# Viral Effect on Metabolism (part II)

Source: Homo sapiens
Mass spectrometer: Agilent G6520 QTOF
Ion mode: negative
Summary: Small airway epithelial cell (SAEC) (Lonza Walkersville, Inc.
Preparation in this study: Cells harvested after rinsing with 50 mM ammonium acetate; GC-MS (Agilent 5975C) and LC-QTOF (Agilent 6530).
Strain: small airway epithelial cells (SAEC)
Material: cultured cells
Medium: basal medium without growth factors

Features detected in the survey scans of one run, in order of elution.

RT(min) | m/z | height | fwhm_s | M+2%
11.21 | 487.280 | 1.3e3 | 16 | -
11.21 | 277.014 | 1.3e3 | 14 | -
11.21 | 339.033 | 1.2e3 | 7 | -
11.21 | 489.282 | 1.1e3 | 4 | -
11.21 | 275.052 | 1.1e3 | 13 | -
11.21 | 313.185 | 1.0e3 | 8 | -
11.21 | 353.019 | 9.9e2 | 7 | -
11.23 | 568.954 | 1.3e3 | 10 | -
11.23 | 365.256 | 1.1e3 | 8 | -
11.23 | 325.019 | 1.1e3 | 24 | -
11.23 | 309.100 | 1.1e3 | 11 | -
11.23 | 390.252 | 1.0e3 | 21 | -
11.23 | 261.126 | 9.7e2 | 36 | -
11.23 | 461.294 | 9.7e2 | 15 | -
11.24 | 291.057 | 2.8e3 | 9 | -
11.24 | 251.062 | 2.4e3 | 10 | -
11.24 | 203.057 | 1.7e3 | 10 | -
11.24 | 163.049 | 1.0e3 | 8 | -
11.24 | 273.039 | 9.8e2 | 6 | -
11.26 | 267.094 | 2.3e3 | 10 | -
11.26 | 174.059 | 1.8e3 | 24 | -
11.26 | 407.278 | 1.6e3 | 37 | -
11.26 | 333.065 | 1.2e3 | 4 | -
11.26 | 275.218 | 1.1e3 | 5 | -
11.26 | 304.168 | 1.1e3 | 6 | -
11.31 | 280.994 | 2.4e3 | 5 | -
11.31 | 231.000 | 1.9e3 | 6 | -
11.31 | 171.150 | 1.7e3 | 6 | -
11.31 | 205.065 | 1.6e3 | 6 | -
11.31 | 313.203 | 9.9e2 | 5 | -
11.31 | 497.302 | 9.4e2 | 6 | -
11.33 | 416.291 | 2.7e3 | 5 | -
11.33 | 251.076 | 2.4e3 | 6 | -
11.33 | 352.964 | 2.0e3 | 5 | -
11.33 | 99.013 | 1.8e3 | 5 | -
11.33 | 128.043 | 1.4e3 | 5 | -
11.33 | 131.092 | 1.3e3 | 6 | -
11.33 | 201.037 | 1.3e3 | 6 | -
11.33 | 489.315 | 1.3e3 | 5 | -
11.33 | 390.272 | 1.2e3 | 6 | -
11.33 | 503.011 | 1.1e3 | 5 | -
11.33 | 211.077 | 1.1e3 | 6 | -
11.33 | 302.965 | 9.7e2 | 5 | -
11.33 | 133.005 | 9.5e2 | 5 | -
11.34 | 157.133 | 2.2e3 | 6 | -
11.34 | 269.058 | 1.9e3 | 6 | -
11.34 | 209.082 | 1.9e3 | 4 | -
11.34 | 202.066 | 1.8e3 | 6 | -
11.34 | 162.971 | 1.8e3 | 6 | -
11.34 | 143.117 | 1.4e3 | 6 | -
11.34 | 143.031 | 1.1e3 | 5 | -
11.34 | 194.995 | 1.1e3 | 6 | -
11.36 | 350.890 | 2.8e3 | 5 | -
11.36 | 416.865 | 2.6e3 | 5 | -
11.36 | 134.982 | 2.1e3 | 6 | -
11.36 | 94.987 | 2.0e3 | 5 | -
11.36 | 352.880 | 1.9e3 | 5 | -
11.36 | 154.072 | 1.9e3 | 6 | -
11.36 | 174.071 | 1.7e3 | 6 | -
11.36 | 135.040 | 1.7e3 | 6 | -
11.36 | 262.967 | 1.5e3 | 5 | -
11.36 | 463.013 | 1.5e3 | 5 | -
11.36 | 225.093 | 1.5e3 | 6 | -
11.36 | 368.997 | 1.4e3 | 5 | -
11.36 | 430.996 | 1.4e3 | 6 | -
11.36 | 515.319 | 1.4e3 | 5 | -
11.36 | 177.996 | 1.2e3 | 6 | -
11.38 | 407.302 | 2.1e3 | 5 | -
11.38 | 607.414 | 2.0e3 | 5 | -
11.38 | 345.024 | 2.0e3 | 6 | -
11.38 | 487.310 | 1.6e3 | 5 | -
11.38 | 506.858 | 1.4e3 | 5 | -
11.38 | 192.081 | 1.3e3 | 6 | -
11.38 | 380.991 | 1.2e3 | 6 | -
11.38 | 220.956 | 1.2e3 | 6 | -
11.38 | 227.214 | 1.2e3 | 6 | -
11.38 | 238.971 | 1.0e3 | 6 | -
11.38 | 414.276 | 9.7e2 | 5 | -
11.39 | 195.085 | 1.0e3 | 10 | -
11.43 | 164.978 | 2.5e3 | 20 | -
11.43 | 310.928 | 2.2e3 | 9 | -
11.43 | 259.072 | 2.1e3 | 11 | -
11.43 | 162.961 | 1.8e3 | 15 | -
11.43 | 286.908 | 1.7e3 | 19 | -
11.43 | 506.832 | 1.0e3 | 11 | -
11.43 | 495.279 | 9.3e2 | 11 | -
11.44 | 276.940 | 1.2e3 | 30 | -
11.46 | 289.074 | 2.3e3 | 27 | -
11.46 | 352.941 | 1.7e3 | 20 | -
11.46 | 154.062 | 1.7e3 | 43 | -
11.46 | 344.999 | 1.6e3 | 15 | -
11.46 | 263.010 | 1.3e3 | 19 | -
11.46 | 444.972 | 1.1e3 | 21 | -
11.46 | 143.020 | 1.1e3 | 52 | -
11.46 | 217.002 | 9.2e2 | 13 | -
11.48 | 350.868 | 2.7e3 | 35 | -
11.48 | 128.035 | 1.1e3 | 33 | -
11.49 | 134.972 | 2.2e3 | 64 | -
11.49 | 262.951 | 1.8e3 | 11 | -
11.49 | 480.967 | 1.0e3 | 42 | -
